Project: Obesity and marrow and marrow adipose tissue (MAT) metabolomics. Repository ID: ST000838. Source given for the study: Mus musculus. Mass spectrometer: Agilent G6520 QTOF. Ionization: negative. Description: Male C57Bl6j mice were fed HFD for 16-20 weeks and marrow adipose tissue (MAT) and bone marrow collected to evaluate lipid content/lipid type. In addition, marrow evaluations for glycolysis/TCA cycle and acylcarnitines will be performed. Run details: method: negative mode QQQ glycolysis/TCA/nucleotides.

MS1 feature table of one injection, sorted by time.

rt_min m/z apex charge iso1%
14.90 622.331 6.9e2 - -
14.92 153.870 9.1e2 - -
14.92 532.308 8.6e2 - -
14.92 423.093 7.1e2 - -
14.93 194.909 1.2e3 - -
14.93 663.347 1.1e3 - -
14.93 330.084 9.0e2 - -
14.93 297.032 7.0e2 - -
14.95 270.936 9.6e2 - -
14.95 174.840 7.2e2 - -
14.95 318.078 6.8e2 - -
14.97 136.890 1.2e3 - -
14.97 289.093 1.1e3 - -
14.97 581.363 8.1e2 - -
14.97 433.176 7.1e2 - -
14.98 253.021 1.2e3 - -
14.98 136.937 1.1e3 - -
14.98 543.294 1.0e3 - -
14.98 198.955 9.7e2 - -
14.98 214.917 8.3e2 - -
14.98 276.934 8.2e2 - -
14.98 328.023 7.2e2 - -
14.98 290.073 7.0e2 - -
15.00 514.294 1.0e3 - -
15.00 475.284 7.2e2 - -
15.02 500.260 9.8e2 - -
15.02 259.818 9.6e2 - -
15.02 605.346 8.2e2 - -
15.02 528.286 7.5e2 - -
15.03 460.235 1.1e3 - -
15.03 421.225 9.8e2 - -
15.03 196.996 8.8e2 - -
15.05 419.217 1.3e3 - -
15.05 699.359 1.2e3 - -
15.05 177.041 1.0e3 - -
15.05 459.309 7.2e2 - -
15.07 313.909 1.3e3 - -
15.07 306.063 8.7e2 - -
15.08 417.188 7.9e2 - -
15.08 511.290 7.0e2 - -
15.10 637.352 1.0e3 - -
15.10 532.316 1.0e3 - -
15.10 338.900 8.4e2 - -
15.11 544.298 8.1e2 - -
15.11 297.036 7.0e2 - -
15.11 440.876 6.7e2 - -
15.13 528.296 8.6e2 - -
15.13 464.268 8.2e2 - -
15.13 506.283 7.7e2 - -
15.15 637.343 1.1e3 1 48
15.16 431.180 1.3e3 - -
15.16 348.880 1.3e3 - -
15.16 419.210 1.0e3 - -
15.16 372.138 1.0e3 - -
15.16 485.264 9.5e2 - -
15.16 128.036 9.3e2 - -
15.16 290.071 7.1e2 - -
15.16 318.073 7.0e2 - -
15.18 491.273 1.1e3 - -
15.18 403.183 7.8e2 - -
15.20 330.978 1.2e3 - -
15.20 233.061 9.6e2 - -
15.20 404.997 7.5e2 - -
15.23 499.271 1.2e3 - -
15.23 699.352 9.7e2 - -
15.25 579.332 8.9e2 - -
15.25 605.343 8.5e2 1 49
15.25 581.356 7.8e2 - -
15.25 477.270 7.7e2 - -
15.25 586.339 7.5e2 - -
15.25 225.047 6.8e2 - -
15.26 475.278 8.3e2 - -
15.26 332.136 6.9e2 - -
15.28 293.893 1.2e3 - -
15.28 390.256 8.9e2 - -
15.28 380.979 8.4e2 - -
15.30 460.232 1.2e3 - -
15.30 586.344 6.7e2 - -
15.31 528.286 8.0e2 - -
15.33 500.268 8.4e2 - -
15.33 464.272 8.2e2 - -
15.35 432.266 7.4e2 - -
15.35 367.889 7.4e2 - -
15.35 541.281 7.1e2 - -
15.36 198.958 1.1e3 - -
15.40 136.890 1.1e3 - -
15.40 333.113 7.7e2 - -
15.40 511.282 7.3e2 - -
15.41 431.188 9.4e2 - -
15.43 330.979 1.2e3 - -
15.43 531.305 1.1e3 - -
15.43 285.102 8.4e2 - -
15.43 290.075 7.0e2 - -
15.43 377.091 7.0e2 - -
15.45 519.280 1.0e3 - -
15.45 294.890 9.6e2 - -
15.45 518.282 9.0e2 - -
15.45 157.124 8.4e2 - -
15.45 541.294 7.2e2 - -
15.46 445.238 1.2e3 - -
15.46 332.131 7.6e2 - -
15.46 358.159 7.5e2 - -
15.46 548.237 7.2e2 - -
15.46 555.308 6.9e2 - -
15.48 360.142 1.0e3 - -
15.48 281.251 8.4e2 - -
15.48 380.976 7.2e2 - -
15.50 275.110 7.1e2 - -
15.50 442.867 6.9e2 - -
15.51 194.908 1.3e3 - -
15.53 276.934 8.7e2 - -
15.53 477.268 8.6e2 - -
15.53 672.340 8.5e2 - -
15.53 340.039 8.0e2 - -
15.53 352.861 7.6e2 - -
15.55 447.265 1.0e3 - -
15.55 367.066 9.8e2 - -
15.55 729.361 9.8e2 - -
15.55 681.350 7.4e2 - -
15.56 485.269 1.1e3 - -
15.56 514.293 1.1e3 - -
15.56 274.878 6.8e2 - -
15.58 527.282 1.2e3 - -
15.58 585.345 1.2e3 - -
15.58 235.924 1.1e3 - -
15.58 270.901 1.0e3 - -
15.58 360.146 9.9e2 - -
15.58 330.089 8.7e2 - -
15.58 291.101 8.5e2 - -
15.58 541.289 7.2e2 - -
15.60 377.092 7.1e2 - -
15.61 294.893 1.0e3 - -
15.61 375.179 7.4e2 - -
15.63 532.309 1.1e3 - -
15.63 699.360 1.1e3 - -
15.63 194.913 9.3e2 - -
15.63 331.922 9.2e2 - -
15.63 289.100 8.2e2 - -
15.63 664.339 7.7e2 - -
15.65 516.285 1.3e3 - -
15.65 209.066 1.1e3 - -
15.65 325.174 9.3e2 - -
15.65 665.341 8.1e2 - -
15.65 459.305 7.0e2 - -
15.66 545.296 1.2e3 - -
15.66 431.189 1.0e3 - -
15.66 402.149 8.0e2 - -
15.66 617.353 7.4e2 - -
15.66 263.057 7.1e2 - -
15.68 259.924 1.1e3 - -
15.70 403.188 8.5e2 - -
15.70 390.253 7.6e2 - -
15.71 195.036 1.2e3 - -
15.71 543.294 1.1e3 - -
15.71 180.992 8.1e2 - -
15.71 498.258 7.3e2 - -
15.71 755.381 7.2e2 - -
15.73 253.020 1.3e3 - -
15.73 459.217 7.4e2 - -
15.73 241.216 7.3e2 - -
15.73 753.385 6.9e2 - -
15.73 619.338 6.8e2 - -
15.74 605.348 9.8e2 - -
15.74 289.105 7.9e2 - -
15.74 201.805 7.7e2 - -
15.74 318.071 7.2e2 - -
15.76 527.283 1.2e3 - -
15.76 194.910 1.0e3 - -
15.76 391.123 9.7e2 - -
15.76 343.112 9.4e2 - -
15.78 416.271 1.1e3 - -
15.78 435.285 9.7e2 - -
15.78 464.271 9.4e2 - -
15.79 727.364 1.2e3 1 55
15.79 209.067 9.7e2 - -
15.79 581.362 9.5e2 - -
15.79 225.047 9.2e2 - -
15.79 519.280 9.2e2 - -
15.79 408.287 8.5e2 - -
15.79 403.191 8.1e2 - -
15.79 665.340 7.8e2 - -
15.79 359.110 7.1e2 - -
15.81 697.353 1.2e3 - -
15.81 432.266 8.5e2 - -
15.81 477.276 7.4e2 - -
15.81 541.287 6.8e2 - -
15.83 259.819 1.2e3 - -
15.83 460.236 1.2e3 - -
15.83 417.188 9.5e2 - -
15.83 477.268 8.6e2 - -
15.83 528.286 8.2e2 - -
15.83 607.368 6.9e2 - -
15.84 431.189 1.0e3 - -
15.84 275.108 9.4e2 - -
15.84 664.346 8.2e2 - -
15.86 506.291 7.9e2 - -
15.86 365.221 7.0e2 - -
15.88 458.225 1.2e3 - -
15.88 269.251 7.2e2 - -
15.88 328.960 7.2e2 - -
